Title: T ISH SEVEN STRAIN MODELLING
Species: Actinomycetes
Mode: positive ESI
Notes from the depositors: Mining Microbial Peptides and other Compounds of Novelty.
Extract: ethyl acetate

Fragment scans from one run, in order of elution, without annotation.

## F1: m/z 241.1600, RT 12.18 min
111.092 4
112.076 21
122.096 30
123.080 5
130.086 6
139.123 4
140.107 33
142.086 5
164.107 11
181.134 44
182.118 19
199.144 100
223.146 11

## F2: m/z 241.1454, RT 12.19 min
111.092 3
112.076 21
122.096 31
123.081 5
130.086 6
139.123 5
140.107 32
142.086 4
164.107 10
181.134 45
182.118 19
199.144 100
205.123 3
223.146 12

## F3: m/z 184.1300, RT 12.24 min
110.060 4
112.075 4
124.076 3
124.112 9
125.096 100
126.091 5
142.086 6
142.123 13
166.123 19

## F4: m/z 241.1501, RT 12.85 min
111.091 3
112.075 24
122.096 31
123.080 5
130.086 6
139.123 5
140.107 32
142.086 5
164.107 12
181.133 46
182.117 20
199.144 100
223.144 13

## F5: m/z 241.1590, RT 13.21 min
111.091 3
112.075 21
122.096 28
123.080 5
130.086 5
139.123 5
140.107 33
142.086 5
164.107 11
181.133 44
182.117 20
199.144 100
223.087 3
223.144 13

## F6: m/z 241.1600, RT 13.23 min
111.091 3
112.076 21
122.096 28
123.080 5
130.086 6
139.123 5
140.107 30
142.086 5
164.107 11
181.133 44
182.117 18
199.144 100
223.087 2
223.144 13

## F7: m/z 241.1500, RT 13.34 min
111.092 3
112.075 22
122.096 28
123.080 5
130.086 6
139.123 4
140.107 31
142.086 5
164.107 10
181.133 43
182.117 17
199.144 100
223.144 14

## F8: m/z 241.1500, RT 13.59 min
111.092 2
112.075 20
122.096 29
123.080 6
130.086 5
139.123 5
140.107 32
142.086 4
164.107 11
181.133 40
182.117 18
199.144 100
223.144 13

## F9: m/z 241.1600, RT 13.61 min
111.092 3
112.076 22
122.097 32
123.081 5
130.087 5
139.123 4
140.107 33
142.086 5
164.107 11
181.134 46
182.118 19
199.145 100
223.145 13

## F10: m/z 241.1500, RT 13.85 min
111.092 3
112.076 20
122.096 29
123.080 4
130.086 6
139.123 5
140.107 31
142.086 4
164.107 10
181.134 42
182.118 19
199.144 100
223.144 13

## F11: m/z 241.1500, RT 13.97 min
111.092 3
112.076 20
122.096 29
123.080 5
130.086 6
139.123 5
140.107 32
142.086 4
164.107 11
181.134 43
182.118 18
199.144 100
223.144 14

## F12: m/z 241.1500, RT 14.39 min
111.091 3
112.075 21
122.096 29
123.080 5
130.086 6
139.123 5
140.107 30
142.086 4
164.107 11
181.133 44
182.117 19
199.144 100
223.144 13

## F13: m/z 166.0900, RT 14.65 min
122.096 20
124.112 3
148.076 18
151.063 100

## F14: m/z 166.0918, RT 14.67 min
122.097 20
124.112 3
148.076 18
151.063 100

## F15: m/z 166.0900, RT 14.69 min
122.097 23
124.113 3
148.076 21
151.063 100

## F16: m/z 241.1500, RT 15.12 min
111.091 3
112.075 23
122.096 32
123.080 5
130.086 5
139.123 5
140.107 33
142.086 4
164.107 11
164.151 4
181.133 44
182.117 20
182.163 2
199.144 100
223.144 14

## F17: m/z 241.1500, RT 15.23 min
111.092 4
112.076 22
122.096 30
123.080 5
130.086 6
139.123 5
140.107 32
142.086 4
164.107 10
164.151 3
181.134 45
182.118 19
199.144 100
223.144 14

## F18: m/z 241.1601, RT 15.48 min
111.092 3
112.076 21
122.096 30
123.080 6
130.086 6
139.123 4
140.107 33
142.086 5
164.107 10
164.152 2
181.134 44
182.117 19
199.144 100
223.144 14

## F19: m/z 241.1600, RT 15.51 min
111.091 3
112.075 20
122.096 28
123.080 5
130.086 6
139.123 4
140.107 30
142.086 4
164.107 10
164.151 2
181.133 44
182.117 18
199.144 100
223.144 12

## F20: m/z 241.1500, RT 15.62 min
111.092 3
112.076 25
122.096 29
123.081 6
130.086 5
139.123 5
140.107 34
142.086 4
164.107 10
164.151 3
181.134 45
182.118 20
182.163 3
199.144 100
223.145 12

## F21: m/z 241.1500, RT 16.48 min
111.092 3
112.076 23
122.096 30
123.081 5
130.086 6
139.123 5
140.107 33
142.086 4
164.107 10
164.152 5
181.134 44
182.118 18
182.163 5
199.144 100
223.145 13

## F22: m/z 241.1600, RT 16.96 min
111.092 3
112.076 24
122.096 29
123.080 5
130.086 6
139.123 5
140.107 30
142.086 4
164.107 10
164.152 3
181.134 44
182.118 17
182.163 6
199.144 100
223.144 13

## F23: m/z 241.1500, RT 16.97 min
111.092 3
112.076 22
122.096 30
123.080 4
130.086 6
139.123 5
140.107 33
142.086 5
164.107 10
164.152 4
181.134 46
182.118 20
182.162 6
199.144 100
223.144 14

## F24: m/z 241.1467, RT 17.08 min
111.092 3
112.076 23
122.096 31
123.080 5
130.086 6
139.123 5
140.107 35
142.086 5
164.107 10
164.151 4
181.134 47
182.117 21
182.162 6
199.144 100
223.144 14

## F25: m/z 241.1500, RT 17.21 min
111.091 3
112.075 24
122.096 31
123.080 5
130.086 6
139.123 5
140.107 32
142.086 5
164.107 11
164.151 5
181.133 45
182.117 19
182.162 7
199.144 100
223.144 15

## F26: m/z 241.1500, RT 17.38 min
111.091 3
112.076 22
122.096 31
123.080 5
130.086 5
139.123 4
140.107 33
142.086 5
164.107 11
164.151 4
181.134 45
182.118 18
182.162 5
199.144 100
212.094 6
223.144 14

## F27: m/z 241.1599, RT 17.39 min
111.091 3
112.075 20
122.096 30
123.080 5
130.086 7
139.123 4
140.107 33
142.086 4
164.107 12
164.151 3
181.133 42
182.117 18
182.162 4
199.144 100
212.094 7
223.144 13

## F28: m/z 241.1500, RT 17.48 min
111.091 3
112.076 25
122.096 31
123.080 5
130.086 7
139.123 5
140.107 33
142.086 5
164.107 12
164.152 3
181.134 47
182.118 20
182.162 6
199.144 100
212.094 3
223.144 13

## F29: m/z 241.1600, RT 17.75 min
111.091 3
112.075 23
122.096 30
123.080 5
130.086 6
139.123 5
140.107 33
142.086 5
164.107 11
164.151 4
181.134 45
182.117 19
182.162 5
199.144 100
223.144 14

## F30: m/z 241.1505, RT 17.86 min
111.092 3
112.076 25
122.097 31
123.081 6
130.086 7
139.123 5
140.107 35
142.087 5
164.107 12
164.152 3
181.134 49
182.118 20
182.162 5
199.145 100
223.145 15

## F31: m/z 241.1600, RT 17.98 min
111.092 3
112.076 22
122.096 28
123.080 5
130.086 5
139.123 4
140.107 32
142.086 4
164.107 10
164.152 3
181.134 45
182.118 19
182.162 4
199.144 100
223.144 14

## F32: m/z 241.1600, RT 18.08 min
111.092 4
112.076 24
122.096 30
123.080 5
130.086 6
139.123 5
140.107 35
142.086 5
164.107 11
164.152 3
181.134 44
182.118 19
182.162 5
199.144 100
223.145 13

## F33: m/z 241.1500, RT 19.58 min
111.092 3
112.075 22
122.096 31
123.080 5
130.086 6
139.123 4
140.107 33
142.086 4
164.107 12
164.151 3
181.133 47
182.117 19
182.162 3
199.144 100
223.144 13

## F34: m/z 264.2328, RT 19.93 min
122.097 3
133.099 5
186.886 3
192.174 6
196.065 25
199.064 6
205.158 5
206.190 47
208.065 100
219.175 15
221.085 3
222.938 3
223.101 9
239.096 9
241.112 39
246.222 5
253.833 3

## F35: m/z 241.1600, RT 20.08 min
111.091 3
112.076 23
122.096 30
123.080 5
130.086 6
139.123 5
140.107 33
142.086 5
164.107 12
164.151 3
181.134 48
182.118 20
182.163 4
199.144 100
223.144 14

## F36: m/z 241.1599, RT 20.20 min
111.091 3
112.075 25
122.096 30
123.080 6
130.086 6
139.123 5
140.107 35
142.086 4
164.107 10
164.151 3
181.133 44
182.117 19
182.162 3
199.144 100
223.143 14

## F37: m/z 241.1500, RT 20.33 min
111.091 3
112.076 24
122.096 29
123.080 6
130.086 7
139.123 4
140.107 33
142.086 5
164.107 12
164.152 3
181.134 44
182.118 19
182.162 3
199.144 100
223.144 13

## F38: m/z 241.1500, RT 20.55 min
111.092 3
112.076 23
122.096 29
123.080 5
130.086 6
139.123 5
140.107 35
142.086 5
164.107 11
164.152 2
181.134 43
182.118 19
182.163 4
199.144 100
223.144 12

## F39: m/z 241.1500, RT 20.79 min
111.092 3
112.076 22
122.096 29
123.080 5
130.086 6
139.123 4
140.107 33
142.086 5
164.107 11
164.152 3
181.134 44
182.117 19
182.162 3
199.144 100
223.144 13

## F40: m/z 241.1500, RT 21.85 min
111.092 3
112.076 22
122.096 30
123.080 5
130.086 6
139.123 5
140.107 33
142.086 5
164.107 11
181.134 48
181.158 2
182.118 19
182.162 3
199.144 100
199.172 3
200.128 2
223.144 15

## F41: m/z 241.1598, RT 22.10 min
111.091 3
112.075 21
122.096 28
123.080 6
130.086 6
139.123 4
140.107 32
142.086 4
164.107 10
164.152 2
181.133 43
182.117 18
182.162 3
199.144 100
223.144 13

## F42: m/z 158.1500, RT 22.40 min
112.075 5
116.107 100
130.122 10
131.140 5
140.144 11
141.179 6

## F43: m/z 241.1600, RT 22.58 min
111.091 3
112.075 22
122.096 29
123.080 4
130.086 6
139.123 4
140.107 36
142.086 5
164.107 12
164.151 2
181.133 43
182.117 19
182.162 3
199.144 100
223.143 15

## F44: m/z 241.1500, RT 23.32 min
111.091 3
112.075 22
122.096 29
123.080 5
130.086 6
139.123 5
140.107 35
142.086 4
164.106 11
164.151 3
181.133 46
182.117 19
182.162 3
199.143 100
223.143 14

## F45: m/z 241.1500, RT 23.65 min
111.091 3
112.075 23
122.096 29
123.080 5
130.086 7
139.123 4
140.107 33
142.086 4
164.107 11
164.151 2
181.133 46
182.117 20
182.162 3
199.144 100
223.144 14

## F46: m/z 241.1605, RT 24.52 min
111.092 2
112.076 23
122.096 29
123.080 6
130.086 6
139.123 5
140.107 35
142.086 5
164.107 13
164.152 3
181.134 48
182.118 21
182.163 3
199.144 100
223.144 13

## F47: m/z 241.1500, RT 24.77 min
111.092 3
112.076 24
122.096 29
123.080 6
130.086 7
139.123 5
140.107 34
142.086 5
164.107 11
164.152 3
181.134 48
182.118 21
182.162 3
199.144 100
223.144 15

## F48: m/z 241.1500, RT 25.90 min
111.092 3
112.076 23
122.096 28
123.080 5
130.086 6
139.123 5
140.107 34
142.086 5
164.107 11
164.152 3
181.134 44
182.118 20
182.162 3
199.144 100
223.144 15

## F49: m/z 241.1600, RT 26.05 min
111.092 3
112.076 27
122.096 28
123.080 5
130.086 7
139.123 4
140.107 34
142.086 5
164.107 12
164.151 3
181.134 45
182.118 21
182.163 4
199.144 100
223.144 15

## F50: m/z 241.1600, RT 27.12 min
111.092 3
112.076 26
122.096 30
123.080 6
130.086 6
139.123 5
140.107 34
142.086 5
164.107 12
164.151 3
181.134 47
182.118 19
182.162 4
199.144 100
223.144 14

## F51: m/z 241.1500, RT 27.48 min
111.091 4
112.076 24
122.096 31
123.080 6
130.086 7
139.123 4
140.107 39
142.086 5
164.107 12
164.152 3
181.134 52
182.118 21
182.162 3
199.144 100
223.144 16
